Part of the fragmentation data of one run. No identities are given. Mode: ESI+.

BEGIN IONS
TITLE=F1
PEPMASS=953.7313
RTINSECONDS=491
59.0624 3
448.3453 4
466.3624 4
508.3681 20
619.6040 14
760.5839 87
866.6381 15
926.4850 3
926.6586 100
926.7802 3
953.7289 96
END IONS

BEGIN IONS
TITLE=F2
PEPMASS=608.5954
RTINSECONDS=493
149.0238 100
250.2457 6
250.2599 5
264.2622 6
302.1413 5
367.2690 24
384.2193 7
384.2874 5
384.3348 36
464.2961 8
464.3682 11
590.5782 9
590.6048 16
608.6016 20
END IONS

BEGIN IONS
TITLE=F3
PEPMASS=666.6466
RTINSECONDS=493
264.2695 32
342.3131 13
364.2928 14
367.2773 13
384.3286 18
590.5897 36
622.6096 19
630.6152 38
631.5480 17
640.6215 49
648.5575 16
648.6267 100
649.5535 14
666.6378 54
END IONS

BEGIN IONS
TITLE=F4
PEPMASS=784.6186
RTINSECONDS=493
264.2673 26
342.3086 21
365.3012 16
393.3370 19
590.5882 21
630.6270 21
631.5542 27
640.6258 43
648.5686 16
648.6265 100
649.5790 13
666.5064 13
666.6319 89
725.4945 15
END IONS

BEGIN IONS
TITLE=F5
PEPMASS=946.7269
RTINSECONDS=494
184.0732 10
630.6185 1
648.6284 2
784.5995 1
810.5863 1
810.6822 5
828.6884 2
850.6768 11
943.7056 1
946.7243 100
END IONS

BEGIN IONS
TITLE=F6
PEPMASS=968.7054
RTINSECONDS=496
184.0729 6
664.5824 2
785.6375 5
794.6835 6
844.6760 65
870.7106 100
909.6324 8
968.7068 88
END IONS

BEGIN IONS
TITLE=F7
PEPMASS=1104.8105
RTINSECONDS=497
184.0734 5
885.6769 5
1009.6711 6
1046.7572 100
1068.7435 12
1104.8110 44
END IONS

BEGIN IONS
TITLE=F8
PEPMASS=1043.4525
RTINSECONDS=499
184.0737 2
282.2795 12
623.5034 3
651.5325 35
860.6604 10
972.7418 100
984.6520 19
1030.7788 75
END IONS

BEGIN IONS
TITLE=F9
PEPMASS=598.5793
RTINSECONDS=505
313.2783 15
339.2831 5
358.2502 5
475.4265 3
548.3226 3
548.4250 100
548.4890 6
548.5279 3
563.5309 18
581.5554 11
END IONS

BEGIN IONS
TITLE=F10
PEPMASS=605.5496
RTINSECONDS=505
252.2680 8
264.2683 100
265.2709 14
282.2801 13
292.3027 4
313.2741 6
335.1825 3
340.3568 4
548.4214 36
563.5428 9
574.5974 4
581.5636 4
586.5938 17
587.5939 6
END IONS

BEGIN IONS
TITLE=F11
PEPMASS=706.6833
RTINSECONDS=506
59.0631 17
264.2688 4
495.2622 3
551.3248 3
604.6006 10
605.6034 20
607.3896 4
622.6158 3
623.6158 4
661.5154 4
661.5583 3
663.4496 17
680.6656 52
706.6814 100
END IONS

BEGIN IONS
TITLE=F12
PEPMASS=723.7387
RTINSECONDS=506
264.2665 3
551.3312 2
604.6002 6
605.6086 13
607.3918 4
630.6127 4
661.5231 4
663.4498 10
680.6637 34
706.6818 100
723.7283 2
END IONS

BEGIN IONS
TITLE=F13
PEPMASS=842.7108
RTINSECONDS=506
264.2686 3
495.2691 3
604.6060 7
605.6050 12
607.3934 4
630.6113 2
661.5344 3
662.6534 3
663.4614 13
680.6673 31
706.6804 100
723.5067 10
723.7216 3
824.6902 11
END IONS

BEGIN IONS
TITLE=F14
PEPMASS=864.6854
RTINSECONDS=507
604.6129 4
605.6074 9
607.3912 4
644.6354 6
657.5750 4
662.6378 8
663.4568 10
680.6650 31
706.6801 95
723.5184 7
824.6980 21
842.5761 7
842.7087 15
864.6886 100
END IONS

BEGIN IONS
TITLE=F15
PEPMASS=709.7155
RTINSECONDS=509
88.1121 3
262.2537 4
264.2699 16
282.2796 3
600.6042 3
612.6135 11
630.6185 100
631.5635 4
633.6324 10
646.5483 8
648.6288 29
651.4108 4
651.5337 81
651.6437 6
END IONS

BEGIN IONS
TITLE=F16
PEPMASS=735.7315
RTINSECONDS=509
88.1127 13
184.0724 62
185.0751 10
264.2653 8
612.6061 9
630.6191 100
633.6290 5
648.6242 25
651.5334 78
709.4340 5
709.5447 6
709.6760 12
709.7140 12
735.7380 48
END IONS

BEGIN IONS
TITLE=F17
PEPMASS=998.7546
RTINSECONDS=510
184.0728 20
185.0762 2
612.6096 1
630.6177 16
646.5471 2
648.6368 4
651.5322 10
709.6985 2
735.5734 57
735.7273 17
998.7567 100
END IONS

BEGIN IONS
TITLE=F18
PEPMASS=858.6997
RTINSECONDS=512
184.0737 11
207.9977 2
413.2670 5
414.2711 5
631.5681 2
651.5367 1
661.6169 2
666.6052 2
673.5156 3
696.6861 2
804.5663 16
804.6810 43
840.7252 2
858.6992 100
END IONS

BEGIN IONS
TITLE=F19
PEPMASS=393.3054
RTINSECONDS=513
57.0735 3
71.0866 4
114.1370 2
149.0225 100
150.0260 94
151.0281 47
167.0330 10
168.0367 14
169.0396 10
279.1004 2
280.1584 4
281.1644 7
363.3113 2
380.2749 11
END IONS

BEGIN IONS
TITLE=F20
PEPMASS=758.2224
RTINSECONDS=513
149.0234 2
150.0270 2
151.0289 1
225.0423 1
239.0959 3
281.0511 2
299.0609 17
355.0688 6
359.0280 7
393.2935 3
415.0370 5
429.0883 9
503.1064 13
758.2214 100
END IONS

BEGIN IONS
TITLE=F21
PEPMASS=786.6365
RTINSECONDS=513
299.0615 12
355.0703 4
359.0287 6
367.3208 14
392.2924 4
395.3522 7
415.0347 4
420.3235 7
429.0901 7
503.1086 11
645.6170 7
758.2218 100
758.5687 4
786.6318 72
END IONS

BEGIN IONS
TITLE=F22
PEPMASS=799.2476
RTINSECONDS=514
59.0630 4
339.2905 4
367.3216 18
391.2885 2
392.2922 6
395.3552 8
420.3219 10
429.0893 2
503.1100 4
645.6168 10
758.2202 52
786.5172 7
786.6308 100
799.2516 23
END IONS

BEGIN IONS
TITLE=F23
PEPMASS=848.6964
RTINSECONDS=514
184.0740 5
367.3213 11
392.2882 7
395.3494 7
420.3300 4
645.6172 9
758.2241 53
786.5286 5
786.6317 100
799.2505 49
799.5566 5
799.5917 5
799.6926 4
848.6945 95
END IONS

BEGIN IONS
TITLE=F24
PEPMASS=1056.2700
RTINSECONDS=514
355.0674 6
371.0995 7
429.0906 5
445.1169 5
645.6199 3
758.2199 19
786.5210 3
786.6314 45
799.2529 21
799.5598 7
848.5272 8
848.5830 3
848.6887 100
1056.2740 40
END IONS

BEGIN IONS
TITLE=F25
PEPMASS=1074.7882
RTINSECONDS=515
184.0726 5
355.0677 1
371.1042 2
445.1223 2
603.5297 1
758.2240 3
786.6287 5
799.2448 4
848.5182 2
848.6966 14
1015.6932 1
1056.2837 12
1056.7725 13
1074.7847 100
END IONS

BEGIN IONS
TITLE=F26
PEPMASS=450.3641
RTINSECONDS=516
59.0630 27
60.0648 3
301.1392 100
413.2660 99
END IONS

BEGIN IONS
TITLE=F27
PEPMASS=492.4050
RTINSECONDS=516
102.1283 31
301.1409 78
413.2639 100
450.3366 16
492.4002 7
END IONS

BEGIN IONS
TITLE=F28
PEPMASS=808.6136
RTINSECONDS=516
184.0717 2
301.1412 48
413.2657 100
450.3402 8
492.4086 4
691.3978 4
691.4284 11
691.5103 3
691.5872 2
691.6387 29
808.6030 15
END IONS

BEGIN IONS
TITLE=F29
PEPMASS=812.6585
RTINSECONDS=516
184.0715 6
301.1399 50
341.3044 5
413.2685 100
450.3364 7
474.3772 4
627.5300 22
691.3931 4
691.4299 12
691.5570 5
691.6431 36
808.5040 5
808.5995 36
808.7302 4
END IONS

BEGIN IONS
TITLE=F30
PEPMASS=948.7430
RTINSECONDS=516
184.0715 16
301.1400 7
339.2896 2
413.2656 21
450.3495 2
627.5339 12
691.4108 2
691.4355 1
691.6371 10
808.5560 3
808.5876 4
808.6282 4
812.6030 34
948.7399 100
END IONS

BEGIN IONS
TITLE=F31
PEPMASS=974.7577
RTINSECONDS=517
184.0729 10
413.2655 1
627.5354 1
691.6392 1
808.5986 1
812.6173 2
948.7436 12
971.6532 1
974.7556 100
END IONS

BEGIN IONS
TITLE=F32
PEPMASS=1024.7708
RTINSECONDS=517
184.0728 13
974.7579 100
1024.7690 19
END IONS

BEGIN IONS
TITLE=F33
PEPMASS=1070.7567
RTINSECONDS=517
184.0735 1
865.6991 1
887.6877 12
1011.6806 20
1048.7745 10
1067.3350 2
1070.7527 100
END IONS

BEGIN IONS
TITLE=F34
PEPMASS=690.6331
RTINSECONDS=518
264.2669 10
282.2816 7
300.2911 5
383.3187 6
411.3501 8
439.3762 38
467.4092 9
495.4414 7
618.6197 24
632.6288 7
650.6462 43
656.5850 40
668.6534 97
690.6327 100
END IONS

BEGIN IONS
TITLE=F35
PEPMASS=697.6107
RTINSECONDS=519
59.0623 9
264.2676 3
411.3412 4
439.3778 21
495.4306 3
582.5441 5
599.5124 2
618.5951 3
618.6282 7
650.6388 19
656.5825 20
668.6561 50
690.6376 100
END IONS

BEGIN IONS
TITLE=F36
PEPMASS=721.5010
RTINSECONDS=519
59.0624 8
439.3723 8
580.5388 11
582.5544 4
618.6240 5
650.6512 12
656.5856 16
668.6546 29
690.6363 61
697.4614 5
697.5818 22
697.6194 19
697.6935 5
721.4966 100
END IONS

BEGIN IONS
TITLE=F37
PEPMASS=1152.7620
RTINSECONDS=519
184.0725 3
1048.7761 100
1070.7527 8
1106.8286 22
1152.7606 15
END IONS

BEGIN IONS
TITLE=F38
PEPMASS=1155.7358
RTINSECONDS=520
1011.6898 5
1048.7770 97
1070.7581 53
1097.7742 8
1106.8276 18
1111.7649 2
1152.7649 44
1155.7356 100
END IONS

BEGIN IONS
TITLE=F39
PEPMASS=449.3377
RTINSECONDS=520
59.0634 100
130.1590 19
449.3404 15
END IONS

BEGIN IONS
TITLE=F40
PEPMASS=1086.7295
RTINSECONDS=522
184.0725 3
974.7537 50
1000.7729 100
1027.6552 7
1032.8048 20
1074.7892 4
1075.7893 7
1076.7926 4
1086.7307 77
END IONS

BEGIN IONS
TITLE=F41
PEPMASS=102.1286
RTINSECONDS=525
57.0721 1
58.0679 4
60.0472 40
60.0838 19
74.0981 3
102.1284 100
END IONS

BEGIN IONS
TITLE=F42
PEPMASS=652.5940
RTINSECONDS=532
264.2686 13
265.2705 20
266.2749 7
283.2825 3
604.6308 2
616.6294 9
617.5931 4
632.6292 2
634.6402 100
635.6183 5
END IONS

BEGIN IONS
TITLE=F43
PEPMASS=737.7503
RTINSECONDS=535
632.6323 6
650.6429 2
672.5084 3
672.6249 100
702.5798 2
END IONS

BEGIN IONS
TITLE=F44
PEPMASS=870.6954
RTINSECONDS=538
184.0735 1
293.2264 1
311.2366 1
385.2728 4
451.3961 1
525.4301 20
527.4471 1
685.6178 1
783.5764 1
785.5847 1
812.6201 2
835.6607 5
853.6738 12
870.6899 100
END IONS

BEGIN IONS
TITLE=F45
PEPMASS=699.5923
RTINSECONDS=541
283.2605 2
311.2961 8
312.3235 9
340.3596 3
429.3086 3
519.5652 3
579.5369 11
579.5952 2
596.3971 2
596.5960 100
601.5173 15
601.5588 2
699.5944 72
END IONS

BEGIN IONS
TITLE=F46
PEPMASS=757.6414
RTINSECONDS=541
59.0634 5
311.2935 6
312.3196 3
312.3326 4
357.2843 3
429.3181 4
579.5406 21
596.5961 83
601.5182 21
699.3398 4
699.4893 100
699.6027 85
699.6846 3
757.6480 38
END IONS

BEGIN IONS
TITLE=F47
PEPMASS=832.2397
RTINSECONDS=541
184.0731 4
239.0952 5
299.0636 7
355.0708 25
429.0887 6
503.1082 5
579.5408 7
596.6028 35
601.5185 10
699.4959 42
699.5986 42
757.5537 14
757.6498 27
832.2445 100
END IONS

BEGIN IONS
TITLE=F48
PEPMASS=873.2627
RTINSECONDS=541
184.0746 4
239.0936 4
299.0646 8
355.0736 22
429.0904 5
596.6005 16
699.5001 18
699.5980 15
757.6478 9
832.2411 100
832.5044 5
832.5953 22
832.7155 11
873.2689 27
END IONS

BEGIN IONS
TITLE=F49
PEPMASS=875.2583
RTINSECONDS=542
59.0633 6
184.0739 9
355.0750 16
596.5970 15
699.4961 21
699.5977 20
757.6611 9
832.2454 100
832.5187 7
832.5864 26
832.6862 10
873.2737 68
873.6857 8
873.7193 7
END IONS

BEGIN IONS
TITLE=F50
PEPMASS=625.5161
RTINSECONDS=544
301.1420 100
579.2941 10
579.5366 13
625.5164 4
END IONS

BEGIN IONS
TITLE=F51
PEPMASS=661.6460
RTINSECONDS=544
301.1411 100
380.2869 3
579.2916 12
579.5350 20
625.4471 2
625.5184 8
625.5630 2
625.6021 3
626.5949 3
626.6193 9
END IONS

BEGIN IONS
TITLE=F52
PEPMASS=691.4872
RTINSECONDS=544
301.1418 100
346.3354 3
360.3525 2
380.2858 3
413.2666 74
579.2941 10
579.5080 3
579.5418 13
625.5164 4
625.5898 3
626.6121 26
661.5936 5
661.6534 4
691.4855 4
END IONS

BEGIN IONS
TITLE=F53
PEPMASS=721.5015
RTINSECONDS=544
59.0644 3
301.1417 71
413.2664 100
579.2960 9
579.5383 11
625.5201 7
626.6152 19
661.4146 3
691.4188 19
691.4764 8
691.5131 4
691.5579 4
691.6234 4
691.6835 3
END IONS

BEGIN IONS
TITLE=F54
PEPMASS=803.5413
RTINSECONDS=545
301.1415 23
413.2665 100
579.5340 6
625.5183 4
626.6135 9
661.6318 4
691.4236 11
691.5770 2
691.6791 2
721.4922 48
803.5499 24
END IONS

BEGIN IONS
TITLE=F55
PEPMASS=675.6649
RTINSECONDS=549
281.2840 5
360.3507 54
638.5911 8
640.6270 100
641.6917 23
641.9225 5
642.0861 25
642.1213 3
642.2986 26
642.4741 33
642.6671 19
642.8812 19
658.6385 7
675.6648 9
END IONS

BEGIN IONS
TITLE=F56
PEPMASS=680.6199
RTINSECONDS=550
360.3519 1
607.3928 1
640.6289 2
645.6422 1
663.4528 2
678.4561 5
680.6203 100
END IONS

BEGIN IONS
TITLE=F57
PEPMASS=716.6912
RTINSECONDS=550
59.0632 31
680.6224 99
716.6938 100
END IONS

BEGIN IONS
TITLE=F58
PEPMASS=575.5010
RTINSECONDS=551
149.0231 100
150.0273 14
205.0860 17
205.9918 3
206.0869 11
279.1584 30
280.1611 28
350.3422 62
575.5036 93
END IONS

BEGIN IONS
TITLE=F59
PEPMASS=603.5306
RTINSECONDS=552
149.0224 24
150.0273 8
205.0868 14
206.0898 9
265.2544 2
279.1599 27
280.1644 25
350.3426 26
575.3112 3
575.3387 3
575.4194 3
575.5059 100
575.5909 4
603.5346 63
END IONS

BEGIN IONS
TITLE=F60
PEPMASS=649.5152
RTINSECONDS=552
149.0243 5
205.0852 5
206.0891 4
279.1586 13
280.1651 12
350.3436 14
575.5007 65
575.5952 3
603.3526 4
603.4407 4
603.5355 82
603.6000 7
603.6515 3
649.5166 100
END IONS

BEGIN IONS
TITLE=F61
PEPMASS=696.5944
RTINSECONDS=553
360.3526 10
581.5416 3
640.6279 63
661.6133 2
696.5942 100
END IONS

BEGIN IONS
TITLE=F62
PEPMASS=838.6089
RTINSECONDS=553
419.2506 2
581.5386 4
640.6261 17
653.5443 4
661.6185 3
696.5956 100
778.5915 22
838.6119 23
END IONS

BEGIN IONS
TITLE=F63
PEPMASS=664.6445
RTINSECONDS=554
495.2675 6
551.3331 5
607.3918 5
625.5125 4
643.6402 92
664.6480 100
END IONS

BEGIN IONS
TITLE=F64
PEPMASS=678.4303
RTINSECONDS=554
359.3479 14
360.3510 2
361.3574 6
362.3604 6
363.3629 3
639.6252 83
641.6310 6
642.6356 6
643.6401 100
674.6547 5
END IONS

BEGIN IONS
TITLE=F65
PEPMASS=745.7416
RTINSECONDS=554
88.1132 13
361.3555 5
362.3612 6
363.3637 3
639.6220 26
641.6340 7
642.6360 6
643.6399 100
678.6162 2
678.6824 5
703.5878 6
703.6946 4
703.7247 4
745.7435 15
END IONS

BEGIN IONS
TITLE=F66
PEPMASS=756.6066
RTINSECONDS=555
337.2426 4
355.2521 12
639.6225 21
641.6335 6
642.6420 4
643.6379 82
678.6817 7
696.5864 28
703.6102 4
703.6824 4
703.7127 4
745.5966 4
745.7430 16
756.6090 100
END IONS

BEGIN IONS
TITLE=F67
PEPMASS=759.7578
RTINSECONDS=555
102.0923 3
337.2462 2
355.2543 19
373.2661 5
639.6222 11
640.6212 3
641.6330 4
642.6409 3
643.6359 53
678.6819 3
696.5864 41
703.7006 4
745.7413 12
756.6091 100
END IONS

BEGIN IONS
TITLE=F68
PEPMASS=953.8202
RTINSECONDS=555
279.1599 12
355.2545 11
373.2655 5
639.6198 9
640.6296 19
643.6360 41
675.6686 16
678.6777 5
696.5880 22
745.7339 7
756.6037 100
759.5905 16
759.6469 4
759.7356 8
END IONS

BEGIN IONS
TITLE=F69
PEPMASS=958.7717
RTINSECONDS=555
279.1591 5
301.1408 36
355.2516 3
639.6203 3
640.6263 13
643.6356 14
675.6716 5
680.6218 100
696.5873 10
756.6058 31
759.6027 6
759.7402 2
953.8012 6
958.7807 39
END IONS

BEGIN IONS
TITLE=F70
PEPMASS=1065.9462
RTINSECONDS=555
301.1418 31
391.2838 13
640.6268 11
643.6381 6
675.6721 7
680.6245 100
696.5883 5
756.6072 11
759.6083 2
953.7939 3
958.7819 33
1065.9412 5
END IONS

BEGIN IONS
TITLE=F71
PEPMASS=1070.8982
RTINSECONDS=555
301.1408 16
391.2853 15
413.2688 26
640.6307 11
643.6418 4
675.6501 2
675.6689 3
680.6243 100
696.5901 3
756.6035 9
958.7743 27
1065.8260 3
1065.9421 8
1070.8839 33
END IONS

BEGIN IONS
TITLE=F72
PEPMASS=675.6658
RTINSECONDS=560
360.3518 15
640.6274 100
647.4578 4
675.6657 12
END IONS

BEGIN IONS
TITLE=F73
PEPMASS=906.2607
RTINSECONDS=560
239.0924 4
271.0455 3
299.0630 3
355.0713 12
359.0285 4
429.0861 15
491.3385 7
663.4490 3
680.6208 100
743.6245 26
761.6385 9
778.5748 5
778.6583 23
906.2590 94
END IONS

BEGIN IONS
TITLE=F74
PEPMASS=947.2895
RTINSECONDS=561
59.0633 4
239.0941 3
299.0592 3
355.0699 9
359.0286 4
429.0894 14
680.6183 35
743.6213 9
761.6204 3
778.6600 8
906.2575 100
906.5182 2
906.6854 3
947.2836 72
END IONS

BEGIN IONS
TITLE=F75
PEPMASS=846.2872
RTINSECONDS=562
167.0545 2
184.0739 1
225.0441 4
239.0942 17
295.1027 13
299.0608 4
313.1145 2
369.1209 15
443.1399 2
661.6083 3
788.6168 7
804.6891 2
829.2707 4
846.2852 100
END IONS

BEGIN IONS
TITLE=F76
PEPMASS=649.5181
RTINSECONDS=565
309.2803 50
337.3112 52
352.2408 5
352.3586 29
543.5671 4
561.5616 4
562.4043 3
593.5781 6
593.6062 3
610.3439 4
610.5229 3
610.5795 54
631.6607 4
649.5220 100
END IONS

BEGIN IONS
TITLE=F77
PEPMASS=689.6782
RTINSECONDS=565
309.2794 20
337.3111 21
352.3579 12
360.3540 5
374.3627 4
593.5923 5
610.5770 27
649.3871 3
649.5172 100
649.6086 4
649.6448 12
654.6445 39
671.6714 3
689.6875 12
END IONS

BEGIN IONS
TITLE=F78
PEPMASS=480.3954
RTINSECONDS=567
88.1127 22
89.1156 7
167.9943 3
197.0807 5
279.0891 3
366.1458 5
366.2044 3
366.2613 29
366.3565 2
467.2804 4
467.3163 10
478.2958 5
478.3878 100
478.4659 2
END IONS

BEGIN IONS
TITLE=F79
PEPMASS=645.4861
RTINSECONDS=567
167.9951 5
197.0780 9
237.1124 3
366.2634 17
366.2897 3
462.2670 3
467.2869 3
467.3187 17
476.8912 5
478.3877 100
480.2712 7
480.3911 7
480.4109 6
645.4813 23
END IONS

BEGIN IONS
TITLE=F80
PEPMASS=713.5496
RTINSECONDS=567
197.0815 29
366.2619 21
411.3467 20
439.3780 36
467.3189 10
467.4116 17
478.3869 100
480.3911 11
495.4406 34
496.4405 9
645.4699 16
645.5021 19
645.6509 12
713.5450 79
END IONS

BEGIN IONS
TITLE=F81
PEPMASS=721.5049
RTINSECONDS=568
59.0625 15
197.0802 33
366.2612 21
411.3425 16
439.3739 36
440.3769 15
478.3881 86
480.3993 20
495.4395 35
645.4919 27
712.6149 15
712.6480 59
713.5543 100
713.6503 52
END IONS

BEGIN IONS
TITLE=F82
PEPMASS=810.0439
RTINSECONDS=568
197.0784 8
366.2646 6
411.3428 6
439.3831 11
467.4145 6
478.3957 29
495.4379 6
580.5419 6
645.4919 6
712.6366 19
713.5514 42
713.6402 11
721.4856 100
721.5840 8
END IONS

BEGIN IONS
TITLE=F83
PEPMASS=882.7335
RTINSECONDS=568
88.1129 10
197.0808 12
599.5421 2
627.5323 4
657.4694 2
777.6286 5
795.6335 37
812.6514 76
833.5845 100
833.6847 4
882.7383 22
END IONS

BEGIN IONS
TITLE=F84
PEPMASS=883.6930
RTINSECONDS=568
88.1129 10
89.0688 3
197.0806 6
627.5471 2
697.5085 4
777.5963 2
777.6436 4
795.6213 23
795.6523 11
812.6578 78
824.6039 2
833.5828 100
833.6625 6
833.7308 4
END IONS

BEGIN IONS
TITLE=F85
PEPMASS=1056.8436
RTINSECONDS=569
184.0724 10
812.6587 3
833.5865 5
882.7203 2
883.7389 4
1030.8223 100
1056.8345 53
END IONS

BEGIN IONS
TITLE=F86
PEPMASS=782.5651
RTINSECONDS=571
184.0725 3
579.5345 100
599.4997 3
694.5394 19
694.7062 3
723.4913 4
782.5687 49
END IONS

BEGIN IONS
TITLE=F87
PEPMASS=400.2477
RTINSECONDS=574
88.1120 57
149.0242 7
205.0849 7
228.9593 8
279.1610 8
289.2018 18
307.2101 7
324.1615 7
324.2092 27
324.2332 32
324.2565 10
324.3284 100
341.0941 7
400.2495 25
END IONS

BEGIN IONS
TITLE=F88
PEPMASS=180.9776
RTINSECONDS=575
54.9899 4
56.9641 11
56.9715 19
57.0363 14
71.9492 6
98.9737 81
116.9883 46
117.0506 12
121.9670 8
134.9979 24
135.0098 9
139.9812 31
140.0045 48
158.0119 100
END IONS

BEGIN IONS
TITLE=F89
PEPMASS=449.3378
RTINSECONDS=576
59.0630 86
301.1408 31
302.1444 3
352.3519 4
367.2669 2
384.3294 3
413.2684 100
429.2402 7
449.3378 24
END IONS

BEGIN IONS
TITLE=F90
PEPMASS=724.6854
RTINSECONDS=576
265.2527 3
301.1423 7
339.2889 3
413.2654 26
425.4008 4
449.3364 12
603.5348 100
689.6489 4
END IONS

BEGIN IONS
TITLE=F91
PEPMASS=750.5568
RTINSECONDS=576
88.1139 6
301.1419 5
339.2879 7
413.2652 23
425.3958 6
449.3397 10
601.6290 2
603.5334 100
603.6199 2
689.6423 13
724.4856 2
724.5387 4
724.6403 29
750.5572 35
END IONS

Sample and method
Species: Mus musculus
Sample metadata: material: retinal tissue; genotype: Abca1/Abcg1 double knockout, cone specific; time: 1 year old
Title: Metabolomics Workbench ST000682 - GNPS - Retinal tissue knockout to study efflux of cholesterol (AGCA1/G1 double KO - TY and LysM cre) - part II
Accession: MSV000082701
